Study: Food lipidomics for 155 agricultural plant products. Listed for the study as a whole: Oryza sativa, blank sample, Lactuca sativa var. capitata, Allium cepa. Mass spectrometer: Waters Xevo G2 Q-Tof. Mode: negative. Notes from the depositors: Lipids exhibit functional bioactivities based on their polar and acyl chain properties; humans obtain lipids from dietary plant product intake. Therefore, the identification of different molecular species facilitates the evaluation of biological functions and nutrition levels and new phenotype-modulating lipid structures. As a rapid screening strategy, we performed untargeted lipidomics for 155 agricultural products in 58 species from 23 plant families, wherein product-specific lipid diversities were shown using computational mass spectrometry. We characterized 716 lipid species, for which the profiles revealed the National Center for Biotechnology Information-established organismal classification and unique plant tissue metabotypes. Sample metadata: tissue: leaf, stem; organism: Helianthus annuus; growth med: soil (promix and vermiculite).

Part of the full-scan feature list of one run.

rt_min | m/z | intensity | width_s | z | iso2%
5.08 | 637.5079 | 3.1e2 | 3 | - | -
5.08 | 1012.5715 | 2.8e2 | 5 | - | -
5.08 | 943.6305 | 2.0e2 | 3 | - | -
5.09 | 995.5491 | 3.8e2 | 3 | - | -
5.09 | 1011.5241 | 3.6e2 | 2 | - | -
5.09 | 856.6102 | 3.4e2 | 1 | - | -
5.09 | 144.8772 | 2.6e2 | 3 | - | -
5.09 | 1005.4967 | 2.2e2 | 2 | - | -
5.09 | 1001.5181 | 1.8e2 | 3 | - | -
5.09 | 134.8933 | 1.7e2 | 3 | - | -
5.09 | 137.0050 | 3.9e2 | 3 | - | -
5.10 | 814.5657 | 5.6e2 | 1 | - | -
5.10 | 1083.5084 | 4.7e2 | 2 | 1 | 71
5.10 | 1013.5429 | 2.1e2 | 2 | - | -
5.10 | 901.5565 | 1.9e2 | 2 | - | -
5.10 | 983.5257 | 3.5e2 | 3 | - | -
5.10 | 876.6567 | 3.3e2 | 2 | - | -
5.10 | 996.5466 | 2.8e2 | 2 | - | -
5.10 | 961.4878 | 2.6e2 | 3 | - | -
5.11 | 844.6584 | 7.2e2 | 4 | - | -
5.11 | 1021.4927 | 5.6e2 | 2 | - | -
5.11 | 986.5153 | 4.9e2 | 8 | 1 | -
5.11 | 597.4641 | 2.0e2 | 3 | - | -
5.11 | 1011.5644 | 3.4e2 | 2 | - | -
5.11 | 835.6363 | 3.0e2 | 1 | - | -
5.11 | 804.5872 | 1.9e2 | 2 | - | -
5.11 | 859.6293 | 5.3e2 | 4 | - | -
5.11 | 959.4952 | 4.0e2 | 5 | - | -
5.11 | 836.6237 | 3.1e2 | 3 | - | -
5.12 | 828.5833 | 4.8e2 | 2 | - | -
5.12 | 626.5572 | 4.7e2 | 2 | - | -
5.12 | 1084.5015 | 4.1e2 | 4 | - | -
5.12 | 896.6221 | 2.9e2 | 2 | - | -
5.12 | 854.5927 | 2.6e2 | 1 | - | -
5.12 | 195.8124 | 1.9e2 | 3 | - | -
5.12 | 148.0482 | 1.6e2 | 2 | - | -
5.12 | 696.4755 | 5.4e2 | 3 | - | -
5.12 | 981.5207 | 5.4e2 | 4 | - | -
5.12 | 861.6299 | 3.0e2 | 3 | - | -
5.12 | 1023.4925 | 2.8e2 | 2 | - | -
5.12 | 926.6864 | 2.5e2 | 2 | - | -
5.12 | 791.4142 | 2.3e2 | 1 | - | -
5.13 | 960.5058 | 6.4e2 | 3 | - | -
5.13 | 830.5966 | 5.6e2 | 3 | 1 | -
5.13 | 826.5673 | 3.2e2 | 2 | - | -
5.13 | 691.4403 | 2.6e2 | 1 | - | -
5.13 | 322.7140 | 1.7e2 | 2 | - | -
5.13 | 840.5749 | 6.8e2 | 2 | - | -
5.13 | 672.4649 | 4.7e2 | 7 | - | -
5.13 | 136.0501 | 3.2e2 | 2 | - | -
5.13 | 822.5353 | 3.2e2 | 2 | - | -
5.13 | 845.6557 | 3.1e2 | 4 | - | -
5.13 | 199.8026 | 2.5e2 | 1 | - | -
5.13 | 106.0407 | 2.5e2 | 2 | - | -
5.14 | 770.5813 | 4.1e2 | 1 | - | -
5.14 | 804.5646 | 4.0e2 | 2 | - | -
5.14 | 883.5524 | 5.1e2 | 3 | - | -
5.14 | 800.5539 | 4.6e2 | 2 | - | -
5.14 | 596.4469 | 4.2e2 | 2 | - | -
5.14 | 750.5520 | 2.8e2 | 3 | - | -
5.15 | 690.5702 | 5.9e2 | 2 | - | -
5.15 | 961.5058 | 2.0e2 | 2 | - | -
5.15 | 842.5895 | 6.6e2 | 4 | - | -
5.15 | 983.5474 | 5.0e2 | 10 | - | -
5.15 | 195.8063 | 3.4e2 | 5 | - | -
5.15 | 142.8810 | 2.5e2 | 10 | - | -
5.16 | 1009.5242 | 3.6e2 | 3 | - | -
5.16 | 966.5523 | 1.6e2 | 11 | - | -
5.17 | 935.5075 | 3.6e2 | 6 | - | -
5.17 | 320.7185 | 1.8e2 | 3 | - | -
5.18 | 197.8072 | 5.5e2 | 7 | - | -
5.18 | 967.5347 | 2.5e2 | 11 | - | -
5.18 | 134.8955 | 2.2e2 | 5 | - | -
5.18 | 994.5313 | 1.8e2 | 9 | - | -
5.20 | 1082.4067 | 5.5e2 | 10 | 1 | -
5.20 | 1079.4123 | 5.3e2 | 8 | - | -
5.20 | 221.8407 | 2.8e2 | 7 | - | -
5.20 | 1032.5609 | 2.7e2 | 7 | - | -
5.20 | 931.5029 | 2.4e2 | 10 | - | -
5.22 | 984.5438 | 2.6e2 | 9 | - | -
5.22 | 940.3316 | 2.2e2 | 9 | - | -
5.24 | 1038.4740 | 5.5e2 | 8 | - | -
5.24 | 142.8773 | 2.3e2 | 8 | - | -
5.24 | 995.5344 | 2.2e2 | 6 | - | -
5.24 | 1027.4374 | 1.8e2 | 7 | - | -
5.25 | 1007.5409 | 5.8e2 | 8 | 1 | -
5.25 | 935.5286 | 4.4e2 | 8 | - | -
5.25 | 1056.5279 | 3.4e2 | 9 | - | -
5.25 | 985.5349 | 2.4e2 | 10 | - | -
5.25 | 219.8455 | 2.1e2 | 6 | - | -
5.28 | 1049.5219 | 4.0e2 | 10 | - | -
5.28 | 996.5593 | 3.6e2 | 9 | - | -
5.28 | 1037.5846 | 2.2e2 | 6 | - | -
5.30 | 1001.5640 | 6.0e2 | 8 | - | -
5.30 | 1004.5628 | 3.4e2 | 11 | - | -
5.30 | 1010.5431 | 2.8e2 | 10 | - | -
5.30 | 1015.5743 | 2.6e2 | 11 | - | -
5.32 | 693.4432 | 5.2e2 | 4 | - | -
5.32 | 1021.5573 | 4.6e2 | 8 | - | -
5.32 | 918.5392 | 3.6e2 | 5 | - | -
5.32 | 962.5485 | 3.6e2 | 7 | - | -
5.32 | 1002.5447 | 2.4e2 | 7 | - | -
5.32 | 1047.5902 | 2.0e2 | 3 | - | -
5.33 | 796.5853 | 3.8e2 | 10 | - | -
5.33 | 956.6834 | 3.6e2 | 3 | - | -
5.33 | 769.5667 | 1.7e2 | 6 | - | -
5.34 | 802.5508 | 5.9e2 | 4 | - | -
5.34 | 1012.5622 | 4.6e2 | 5 | - | -
5.34 | 995.5641 | 3.6e2 | 5 | - | -
5.34 | 815.5955 | 2.9e2 | 4 | - | -
5.35 | 856.5979 | 3.6e2 | 3 | - | -
5.35 | 1017.5480 | 3.2e2 | 7 | - | -
5.35 | 1050.5324 | 2.0e2 | 11 | - | -
5.35 | 885.6558 | 1.7e2 | 2 | - | -
5.36 | 883.5362 | 5.6e2 | 2 | - | -
5.36 | 1111.5407 | 5.2e2 | 3 | - | -
5.36 | 1014.5430 | 4.7e2 | 2 | - | -
5.36 | 884.6386 | 4.4e2 | 2 | - | -
5.36 | 1001.5537 | 3.1e2 | 4 | - | -
5.36 | 670.4564 | 2.3e2 | 6 | - | -
5.36 | 800.5390 | 1.9e2 | 4 | - | -
5.36 | 998.7347 | 1.7e2 | 4 | - | -
5.37 | 987.5328 | 6.2e2 | 3 | - | -
5.37 | 1013.5677 | 2.4e2 | 2 | - | -
5.37 | 841.5776 | 2.4e2 | 4 | - | -
5.37 | 752.5586 | 1.9e2 | 3 | - | -
5.38 | 701.6156 | 4.2e2 | 3 | - | -
5.38 | 1015.5407 | 4.2e2 | 2 | - | -
5.38 | 655.6002 | 2.2e2 | 3 | - | -
5.38 | 106.0398 | 1.8e2 | 2 | - | -
5.38 | 1000.5600 | 6.1e2 | 6 | - | -
5.38 | 491.4828 | 5.0e2 | 3 | - | -
5.38 | 891.6807 | 3.7e2 | 4 | - | -
5.38 | 953.5230 | 3.4e2 | 2 | - | -
5.38 | 144.8781 | 2.5e2 | 3 | - | -
5.38 | 969.5201 | 1.9e2 | 5 | - | -
5.38 | 144.9228 | 1.6e2 | 3 | - | -
5.38 | 898.6459 | 1.6e2 | 4 | - | -
5.39 | 858.6195 | 6.9e2 | 2 | - | -
5.39 | 868.6151 | 6.8e2 | 3 | - | -
5.39 | 669.4408 | 4.9e2 | 2 | - | -
5.39 | 536.4717 | 4.2e2 | 2 | - | -
5.39 | 911.7126 | 3.5e2 | 3 | - | -
5.39 | 840.5675 | 3.1e2 | 2 | - | -
5.39 | 800.5559 | 2.4e2 | 2 | - | -
5.39 | 763.5934 | 2.1e2 | 2 | - | -
5.39 | 673.5806 | 7.1e2 | 5 | - | -
5.39 | 951.5302 | 5.9e2 | 3 | - | -
5.39 | 910.7107 | 2.4e2 | 2 | - | -
5.39 | 130.0378 | 2.0e2 | 5 | - | -
5.40 | 925.6437 | 5.5e2 | 1 | - | -
5.40 | 691.5910 | 5.5e2 | 2 | - | -
5.40 | 952.5168 | 4.5e2 | 1 | - | -
5.40 | 697.4836 | 4.5e2 | 2 | - | -
5.40 | 988.6715 | 3.5e2 | 2 | - | -
5.40 | 875.6857 | 2.2e2 | 2 | - | -
5.40 | 801.6049 | 2.1e2 | 1 | - | -
5.40 | 752.6285 | 5.2e2 | 2 | - | -
5.40 | 859.6438 | 3.3e2 | 3 | - | -
5.40 | 871.6234 | 3.1e2 | 2 | - | -
5.40 | 1037.5847 | 3.0e2 | 1 | - | -
5.40 | 833.4950 | 2.4e2 | 2 | - | -
5.40 | 692.4328 | 1.7e2 | 1 | - | -
5.40 | 142.8816 | 1.7e2 | 3 | - | -
5.40 | 125.0347 | 1.7e2 | 3 | - | -
5.40 | 536.4786 | 7.1e2 | 5 | - | -
5.40 | 987.6527 | 5.2e2 | 2 | - | -
5.40 | 854.5915 | 4.9e2 | 2 | - | -
5.40 | 798.5767 | 4.4e2 | 3 | - | -
5.40 | 866.6341 | 2.7e2 | 4 | - | -
5.40 | 912.6634 | 2.3e2 | 2 | - | -
5.40 | 990.4996 | 2.3e2 | 2 | - | -
5.41 | 988.5354 | 4.2e2 | 2 | - | -
5.41 | 870.6004 | 4.0e2 | 3 | - | -
5.41 | 885.6472 | 2.6e2 | 4 | - | -
5.41 | 197.8083 | 2.6e2 | 3 | - | -
5.41 | 137.0085 | 2.2e2 | 2 | - | -
5.41 | 491.4737 | 2.9e2 | 2 | - | -
5.41 | 726.6195 | 1.6e2 | 3 | - | -
5.42 | 672.4680 | 4.7e2 | 8 | - | -
5.42 | 636.6032 | 3.2e2 | 2 | - | -
5.42 | 322.7132 | 4.1e2 | 3 | - | -
5.42 | 981.5379 | 2.8e2 | 3 | - | -
5.43 | 674.5686 | 5.5e2 | 4 | 1 | -
5.43 | 751.6246 | 5.0e2 | 3 | - | -
5.43 | 870.6173 | 4.8e2 | 4 | - | -
5.43 | 859.6101 | 4.2e2 | 2 | - | -
5.43 | 142.8863 | 3.3e2 | 2 | - | -
5.43 | 812.5363 | 2.1e2 | 3 | - | -
5.43 | 493.4690 | 2.1e2 | 4 | - | -
5.43 | 705.5729 | 7.7e2 | 2 | 1 | -
5.43 | 843.5890 | 6.5e2 | 8 | - | -
5.43 | 734.5631 | 5.0e2 | 5 | - | -
5.43 | 673.4748 | 4.7e2 | 3 | - | -
5.43 | 858.6160 | 2.8e2 | 1 | - | -
5.43 | 802.5889 | 6.5e2 | 3 | - | -
5.43 | 684.5961 | 5.2e2 | 3 | - | -
5.43 | 752.6167 | 2.3e2 | 2 | - | -
5.43 | 822.5313 | 2.3e2 | 3 | - | -
5.43 | 736.6150 | 2.0e2 | 2 | - | -
